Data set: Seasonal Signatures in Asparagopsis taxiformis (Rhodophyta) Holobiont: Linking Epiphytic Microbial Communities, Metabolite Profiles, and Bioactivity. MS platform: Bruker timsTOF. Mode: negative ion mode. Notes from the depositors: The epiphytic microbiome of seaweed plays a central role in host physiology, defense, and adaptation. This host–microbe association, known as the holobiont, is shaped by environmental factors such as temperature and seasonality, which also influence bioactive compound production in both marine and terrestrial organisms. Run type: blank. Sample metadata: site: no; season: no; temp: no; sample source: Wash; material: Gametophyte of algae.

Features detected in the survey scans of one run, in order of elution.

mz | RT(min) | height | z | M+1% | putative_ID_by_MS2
195.9060 | 6.95 | 2.3e3 | - | - |
930.6890 | 6.95 | 2.0e3 | - | - |
758.7522 | 6.95 | 1.5e3 | - | - |
401.8706 | 6.97 | 3.8e3 | - | - |
665.7798 | 6.97 | 3.2e3 | - | - |
640.7807 | 6.97 | 3.1e3 | - | - |
628.7711 | 6.97 | 2.9e3 | - | - |
328.8876 | 6.97 | 2.1e3 | - | - |
351.8900 | 6.97 | 1.7e3 | - | - |
652.7898 | 6.97 | 1.5e3 | - | - |
506.8324 | 6.99 | 1.0e4 | - | - |
620.7846 | 6.99 | 2.7e3 | - | - |
244.8752 | 6.99 | 2.0e3 | - | - |
726.7488 | 6.99 | 1.8e3 | - | - |
824.7248 | 7.01 | 5.0e3 | - | - |
746.7470 | 7.01 | 1.5e3 | - | - |
206.9501 | 7.03 | 1.7e4 | - | - |
632.7940 | 7.03 | 3.6e3 | - | - |
416.8993 | 7.03 | 3.2e3 | - | - |
685.7758 | 7.03 | 3.0e3 | - | - |
673.7665 | 7.03 | 2.4e3 | - | - |
840.6990 | 7.03 | 2.0e3 | - | - |
470.8400 | 7.03 | 1.9e3 | - | - |
734.7359 | 7.03 | 1.7e3 | - | - |
367.8828 | 7.05 | 1.0e4 | 1 | 19 |
559.8152 | 7.05 | 3.7e3 | - | - |
144.9755 | 7.06 | 2.0e4 | - | - |
579.8121 | 7.06 | 4.1e3 | 1 | 60 |
718.7609 | 7.06 | 3.9e3 | - | - |
482.8713 | 7.06 | 2.1e3 | - | - |
693.7640 | 7.06 | 2.0e3 | - | - |
312.9145 | 7.08 | 1.4e4 | - | - |
612.7973 | 7.08 | 1.0e4 | - | - |
416.8421 | 7.08 | 6.4e3 | - | - |
375.8701 | 7.08 | 4.2e3 | - | - |
310.9352 | 7.08 | 3.2e3 | - | - |
160.9497 | 7.08 | 2.4e3 | - | - |
166.9575 | 7.08 | 2.2e3 | - | - |
641.7782 | 7.08 | 1.6e3 | - | - |
188.9395 | 7.10 | 3.5e4 | - | - |
334.8965 | 7.10 | 3.3e4 | - | - |
456.8347 | 7.10 | 4.4e3 | - | - |
376.9069 | 7.10 | 4.2e3 | - | - |
522.8064 | 7.10 | 3.2e3 | - | - |
184.9682 | 7.10 | 2.0e3 | - | - |
523.8208 | 7.10 | 1.7e3 | - | - |
596.7851 | 7.10 | 1.6e3 | - | - |
670.7577 | 7.10 | 1.6e3 | - | - |
178.9631 | 7.10 | 1.6e3 | - | - |
400.8683 | 7.11 | 4.0e4 | - | - |
294.9041 | 7.11 | 2.4e4 | - | - |
100.9857 | 7.11 | 1.6e4 | - | - |
546.8250 | 7.11 | 4.0e3 | - | - |
540.8185 | 7.11 | 2.0e3 | - | - |
428.8527 | 7.11 | 1.5e3 | - | - |
576.8045 | 7.13 | 2.1e3 | - | - |
228.9320 | 7.15 | 2.6e4 | - | - |
440.8606 | 7.15 | 1.5e4 | - | - |
347.8868 | 7.15 | 1.0e4 | - | - |
162.9602 | 7.15 | 4.8e3 | - | - |
425.8475 | 7.15 | 2.3e3 | - | - |
350.8704 | 7.17 | 6.1e3 | - | - |
417.8598 | 7.17 | 4.0e3 | - | - |
562.7997 | 7.17 | 2.4e3 | - | - |
381.8714 | 7.17 | 1.8e3 | - | - |
408.8557 | 7.18 | 4.6e3 | - | - |
384.8764 | 7.18 | 3.8e3 | - | - |
373.8850 | 7.18 | 2.2e3 | - | - |
629.7870 | 7.18 | 1.5e3 | - | - |
584.7935 | 7.18 | 1.5e3 | - | - |
355.8738 | 7.20 | 2.9e3 | - | - |
246.9426 | 7.20 | 2.6e3 | - | - |
587.7989 | 7.20 | 2.3e3 | - | - |
204.9708 | 7.22 | 2.3e3 | - | - |
609.7898 | 7.23 | 1.8e3 | - | - |
556.8011 | 7.25 | 2.1e3 | - | - |
335.9002 | 7.25 | 1.6e3 | - | - |
637.7760 | 7.27 | 1.6e3 | - | - |
662.7682 | 7.29 | 2.0e3 | - | - |
116.9599 | 7.35 | 2.0e3 | - | - |
372.8656 | 7.35 | 1.6e3 | - | - |
270.9427 | 7.37 | 3.1e3 | - | - |
564.7928 | 7.39 | 1.6e3 | - | - |
436.8413 | 7.41 | 2.1e3 | - | - |
370.8730 | 7.42 | 1.9e3 | - | - |
402.8695 | 7.42 | 1.5e3 | - | - |
264.9086 | 7.49 | 1.9e3 | - | - |
528.8052 | 7.58 | 1.6e3 | - | - |
272.8836 | 7.61 | 2.2e3 | - | - |
154.9474 | 7.97 | 1.9e3 | - | - |
450.8217 | 7.97 | 1.6e3 | - | - |
142.9963 | 8.02 | 1.9e3 | - | - |
381.8689 | 8.16 | 1.8e3 | - | - |
141.0170 | 8.18 | 5.5e3 | - | - |
361.8690 | 8.21 | 1.6e3 | - | - |
436.8404 | 8.25 | 1.6e3 | - | - |
467.8327 | 8.26 | 1.6e3 | - | - |
217.0032 | 8.33 | 2.4e3 | - | - |
384.8763 | 8.33 | 1.6e3 | - | - |
576.8019 | 8.45 | 1.8e3 | - | - |
372.8625 | 8.47 | 1.6e3 | - | - |
246.9304 | 8.50 | 1.9e3 | - | - |
397.8601 | 8.55 | 2.8e3 | - | - |
311.8924 | 8.59 | 2.9e3 | - | - |
434.8494 | 8.61 | 3.8e3 | - | - |
291.8961 | 8.61 | 3.1e3 | - | - |
361.8680 | 8.62 | 1.8e3 | - | - |
503.8241 | 8.62 | 1.7e3 | - | - |
414.8500 | 8.64 | 1.7e3 | - | - |
328.8805 | 8.66 | 6.0e3 | - | - |
144.9649 | 8.67 | 2.2e3 | - | - |
394.8511 | 8.69 | 5.8e3 | - | - |
221.0672 | 8.69 | 2.2e3 | - | - |
239.0779 | 8.71 | 1.1e4 | 1 | 17 |
261.0601 | 8.73 | 2.4e3 | - | - |
222.9152 | 8.76 | 6.2e3 | - | - |
523.8206 | 8.76 | 1.7e3 | - | - |
293.1763 | 8.78 | 4.8e4 | 1 | 19 | C17H25O4-
236.1058 | 8.78 | 1.3e4 | 1 | 18 |
221.1545 | 8.78 | 9.1e3 | - | - |
220.1471 | 8.78 | 7.6e3 | - | - |
315.1579 | 8.80 | 3.5e3 | - | - |
564.7939 | 8.82 | 1.5e3 | - | - |
500.8153 | 8.84 | 3.3e3 | - | - |
156.9433 | 8.84 | 2.6e3 | - | - |
606.7800 | 8.87 | 1.8e3 | - | - |
556.8022 | 8.87 | 1.6e3 | - | - |
262.9076 | 8.89 | 1.8e3 | - | - |
361.8692 | 8.89 | 1.8e3 | - | - |
344.8781 | 8.91 | 3.2e3 | - | - |
408.8556 | 8.91 | 2.0e3 | - | - |
310.8779 | 8.93 | 4.7e3 | - | - |
425.8454 | 8.93 | 2.3e3 | - | - |
520.8157 | 8.93 | 1.7e3 | - | - |
478.8265 | 8.93 | 1.5e3 | - | - |
288.8876 | 8.94 | 3.7e3 | - | - |
140.9783 | 8.96 | 5.3e3 | - | - |
306.8976 | 8.98 | 2.5e3 | - | - |
410.8254 | 8.98 | 1.6e3 | - | - |
470.8385 | 8.99 | 2.1e3 | - | - |
540.8128 | 9.01 | 1.7e3 | - | - |
381.8700 | 9.01 | 1.6e3 | - | - |
364.8747 | 9.05 | 3.7e3 | - | - |
450.8213 | 9.05 | 1.8e3 | - | - |
122.9676 | 9.06 | 1.1e4 | - | - |
450.8403 | 9.06 | 2.5e3 | - | - |
458.8287 | 9.06 | 2.1e3 | - | - |
375.8699 | 9.06 | 2.0e3 | - | - |
184.9682 | 9.08 | 2.0e3 | - | - |
166.9575 | 9.10 | 2.5e3 | - | - |
209.1548 | 9.11 | 2.7e3 | - | - |
628.7707 | 9.11 | 1.8e3 | - | - |
384.8762 | 9.11 | 1.7e3 | - | - |
522.8062 | 9.13 | 2.0e3 | - | - |
612.7967 | 9.17 | 3.9e3 | - | - |
235.1216 | 9.19 | 1.5e4 | 1 | 16 |
221.1547 | 9.19 | 9.7e3 | - | - |
292.1921 | 9.19 | 9.1e3 | - | - |
277.1845 | 9.21 | 1.0e4 | 1 | 17 |
546.8249 | 9.21 | 2.4e3 | - | - |
206.1551 | 9.21 | 2.1e3 | - | - |
244.9061 | 9.26 | 4.1e3 | - | - |
265.1485 | 9.26 | 4.1e3 | - | - |
297.1528 | 9.26 | 2.2e3 | - | - |
384.8762 | 9.26 | 1.6e3 | - | - |
291.2001 | 9.29 | 8.7e3 | 1 | 22 |
204.9134 | 9.29 | 4.9e3 | - | - |
594.9628 | 9.31 | 1.7e3 | - | - |
311.1688 | 9.36 | 6.7e3 | - | - |
118.9518 | 9.36 | 2.3e3 | - | - |
392.8561 | 9.36 | 2.1e3 | - | - |
305.2159 | 9.39 | 5.9e3 | - | - |
244.8751 | 9.43 | 1.9e3 | - | - |
325.1847 | 9.46 | 6.4e3 | - | - |
274.1813 | 9.51 | 4.2e3 | - | - |
319.2316 | 9.51 | 2.0e3 | - | - |
270.2521 | 9.53 | 1.6e3 | - | - |
339.2004 | 9.57 | 6.0e3 | - | - |
246.8984 | 9.58 | 3.8e3 | - | - |
180.9262 | 9.58 | 2.0e3 | - | - |
641.1762 | 9.58 | 1.5e3 | - | - |
269.2487 | 9.60 | 9.4e3 | - | - |
286.8909 | 9.60 | 2.9e3 | - | - |
199.1704 | 9.62 | 2.7e3 | - | - |
473.2823 | 9.66 | 5.8e3 | 1 | 37 |
575.2046 | 9.71 | 1.7e3 | - | - |
429.2141 | 9.73 | 1.6e3 | - | - |
469.2395 | 9.77 | 4.6e3 | 1 | 33 |
225.1866 | 9.79 | 1.7e3 | - | - |
511.2508 | 9.83 | 1.9e3 | - | - |
489.2683 | 9.85 | 3.9e3 | 1 | 32 |
535.2119 | 9.85 | 3.0e3 | - | - |
429.2473 | 9.91 | 8.0e3 | 1 | 32 |
239.0599 | 9.91 | 1.8e3 | - | - |
156.9549 | 9.91 | 1.7e3 | - | - |
465.2242 | 9.93 | 4.3e3 | - | - |
116.9726 | 9.93 | 2.5e3 | - | - |
223.0287 | 9.93 | 2.0e3 | - | - |
467.2867 | 9.96 | 1.4e4 | 1 | 37 |
365.1641 | 9.96 | 7.8e3 | 1 | 33 |
